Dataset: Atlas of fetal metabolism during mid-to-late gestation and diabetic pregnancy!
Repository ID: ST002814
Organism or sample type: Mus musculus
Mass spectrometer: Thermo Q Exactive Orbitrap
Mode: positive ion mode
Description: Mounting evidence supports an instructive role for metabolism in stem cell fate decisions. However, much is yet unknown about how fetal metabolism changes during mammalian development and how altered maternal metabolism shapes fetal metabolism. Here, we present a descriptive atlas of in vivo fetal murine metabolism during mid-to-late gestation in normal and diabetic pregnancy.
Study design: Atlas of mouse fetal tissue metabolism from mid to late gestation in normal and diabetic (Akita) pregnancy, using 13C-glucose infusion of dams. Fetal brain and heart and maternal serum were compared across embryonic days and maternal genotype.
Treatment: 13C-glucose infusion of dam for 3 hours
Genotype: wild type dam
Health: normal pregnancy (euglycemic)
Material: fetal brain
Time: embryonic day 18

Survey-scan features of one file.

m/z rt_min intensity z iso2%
247.139 8.95 5.6e4 - -
465.076 8.95 4.9e4 - -
545.984 8.95 4.7e4 - -
262.138 8.95 4.5e4 - -
212.135 8.95 3.7e4 - -
214.014 8.95 2.3e4 - -
559.155 8.95 2.3e4 - -
305.108 8.95 2.1e4 - -
150.058 8.95 2.1e4 - -
284.294 8.95 1.5e4 - -
325.142 8.95 1.2e4 - -
314.147 9.00 1.2e5 - -
233.112 9.00 9.7e4 - -
149.083 9.00 9.2e4 - -
248.087 9.00 7.7e4 - -
221.076 9.00 7.3e4 - -
522.201 9.00 4.4e4 - -
422.977 9.00 4.3e4 - -
476.091 9.00 2.9e4 - -
403.002 9.00 2.8e4 - -
179.048 9.00 2.4e4 - -
380.156 9.00 2.4e4 - -
329.155 9.00 2.2e4 - -
277.095 9.00 1.6e4 - -
212.148 9.00 1.4e4 - -
150.076 9.00 1.4e4 - -
150.067 9.05 1.6e5 - -
149.063 9.05 1.6e5 - -
212.105 9.05 1.5e5 - -
205.081 9.05 1.4e5 1 -
212.130 9.05 1.3e5 - -
389.130 9.05 9.9e4 - -
271.104 9.05 6.0e4 - -
543.073 9.05 5.0e4 - -
203.085 9.05 4.6e4 - -
299.969 9.05 4.6e4 - -
88.112 9.05 3.9e4 - -
196.080 9.05 3.1e4 - -
729.103 9.05 3.1e4 - -
156.056 9.05 3.0e4 - -
705.937 9.05 2.8e4 - -
156.099 9.05 2.7e4 - -
301.069 9.05 2.6e4 - -
166.086 9.05 2.1e4 - -
502.942 9.05 2.0e4 - -
216.062 9.05 1.9e4 - -
500.966 9.05 1.9e4 - -
198.112 9.05 1.9e4 - -
76.040 9.05 1.8e4 - -
284.132 9.05 1.6e4 - -
89.071 9.05 1.5e4 - -
129.065 9.05 1.4e4 - -
212.086 9.10 1.7e5 - -
588.084 9.10 1.7e5 1 -
285.120 9.10 1.2e5 - -
194.117 9.10 1.2e5 - -
618.197 9.10 7.8e4 - -
228.122 9.10 5.3e4 - -
106.050 9.10 5.3e4 - -
151.070 9.10 5.2e4 - -
330.073 9.10 3.7e4 - -
379.935 9.10 3.5e4 - -
279.685 9.10 3.5e4 - -
308.071 9.10 3.2e4 - -
686.061 9.10 2.9e4 - -
285.092 9.10 2.9e4 - -
391.100 9.10 2.7e4 - -
617.696 9.10 2.6e4 - -
207.005 9.10 2.6e4 - -
182.081 9.10 2.4e4 - -
706.367 9.10 2.2e4 - -
263.052 9.10 2.1e4 - -
233.058 9.10 2.1e4 - -
152.073 9.10 1.9e4 - -
136.051 9.10 1.9e4 - -
84.044 9.10 1.8e4 - -
459.900 9.10 1.7e4 - -
76.021 9.10 1.5e4 - -
231.115 9.10 1.3e4 - -
302.070 9.10 1.1e4 - -
133.060 9.15 6.2e4 - -
562.152 9.15 4.8e4 - -
279.066 9.15 4.3e4 - -
414.882 9.15 4.2e4 - -
198.076 9.15 4.0e4 - -
457.924 9.15 4.0e4 - -
469.048 9.15 3.9e4 - -
706.079 9.15 3.5e4 - -
398.992 9.15 3.5e4 - -
405.064 9.15 3.3e4 - -
249.046 9.15 3.2e4 - -
496.969 9.15 2.8e4 - -
142.086 9.15 2.6e4 - -
276.073 9.15 2.4e4 - -
481.078 9.15 2.3e4 - -
281.029 9.15 2.3e4 - -
261.984 9.15 2.2e4 - -
408.074 9.15 2.2e4 - -
247.047 9.15 2.2e4 - -
304.058 9.15 2.1e4 - -
497.055 9.15 2.1e4 - -
346.039 9.15 2.1e4 - -
93.065 9.15 1.8e4 - -
260.043 9.15 1.8e4 - -
301.015 9.15 1.8e4 - -
336.893 9.15 1.7e4 - -
238.179 9.15 1.5e4 - -
127.099 9.15 1.3e4 - -
109.076 9.20 1.6e5 - -
212.126 9.20 1.1e5 - -
282.099 9.20 6.8e4 - -
618.071 9.20 6.7e4 - -
617.946 9.20 6.0e4 - -
267.056 9.20 5.9e4 - -
212.108 9.20 5.8e4 - -
264.046 9.20 5.5e4 - -
432.065 9.20 5.2e4 1 -
188.175 9.20 4.6e4 - -
176.961 9.20 3.6e4 - -
122.081 9.20 3.3e4 - -
256.927 9.20 3.2e4 - -
333.085 9.20 3.0e4 - -
246.036 9.20 2.6e4 - -
286.028 9.20 2.6e4 - -
152.070 9.20 2.4e4 - -
244.117 9.20 2.4e4 - -
289.037 9.20 2.4e4 - -
221.011 9.20 2.2e4 - -
238.018 9.20 2.1e4 - -
265.049 9.20 2.1e4 - -
171.087 9.20 2.0e4 - -
512.946 9.20 2.0e4 - -
289.113 9.20 1.9e4 - -
247.039 9.20 1.8e4 - -
414.969 9.20 1.7e4 - -
104.059 9.20 1.6e4 - -
104.043 9.20 1.5e4 - -
193.987 9.20 1.3e4 - -
226.107 9.20 1.2e4 - -
273.036 9.26 1.6e5 - -
313.028 9.26 7.9e4 - -
219.005 9.26 7.0e4 - -
274.039 9.26 6.8e4 - -
308.074 9.26 6.1e4 1 -
275.043 9.26 5.9e4 - -
617.821 9.26 5.5e4 2 -
276.046 9.26 5.2e4 - -
237.015 9.26 4.2e4 - -
277.049 9.26 4.2e4 - -
314.031 9.26 4.1e4 - -
291.046 9.26 3.9e4 - -
132.102 9.26 3.7e4 - -
261.120 9.26 3.7e4 - -
315.035 9.26 3.4e4 - -
110.079 9.26 3.3e4 - -
353.132 9.26 3.2e4 - -
220.008 9.26 3.1e4 - -
168.068 9.26 3.0e4 - -
290.062 9.26 2.6e4 - -
278.908 9.26 2.4e4 - -
213.047 9.26 1.9e4 - -
293.053 9.26 1.9e4 - -
218.124 9.26 1.8e4 - -
317.041 9.26 1.6e4 - -
308.146 9.26 1.6e4 - -
250.037 9.26 1.1e4 - -
104.099 9.26 1.1e4 - -
231.010 9.31 9.7e4 - -
212.115 9.31 5.7e4 - -
303.046 9.31 4.9e4 1 28
321.057 9.31 3.1e4 - -
240.924 9.31 3.1e4 - -
347.166 9.31 2.3e4 - -
343.038 9.31 2.2e4 - -
278.053 9.31 1.4e4 - -
212.064 9.36 5.9e4 - -
160.096 9.36 3.7e4 - -
294.139 9.36 3.7e4 - -
346.123 9.36 3.0e4 - -
309.164 9.36 3.0e4 - -
332.052 9.36 2.7e4 - -
161.128 9.36 2.6e4 - -
706.223 9.36 2.4e4 - -
246.984 9.36 2.2e4 - -
256.174 9.36 1.2e4 - -
586.093 9.41 1.4e5 - -
587.096 9.41 1.4e5 1 -
589.042 9.41 5.9e4 1 -
589.103 9.41 4.8e4 - -
226.055 9.41 4.8e4 - -
205.118 9.41 3.8e4 - -
319.160 9.41 2.8e4 - -
198.027 9.41 2.7e4 - -
333.058 9.41 2.7e4 - -
708.077 9.41 2.4e4 - -
665.036 9.41 2.3e4 - -
323.010 9.41 1.8e4 - -
117.066 9.41 1.2e4 - -
427.093 9.47 1.7e5 1 -
590.106 9.47 9.4e4 - -
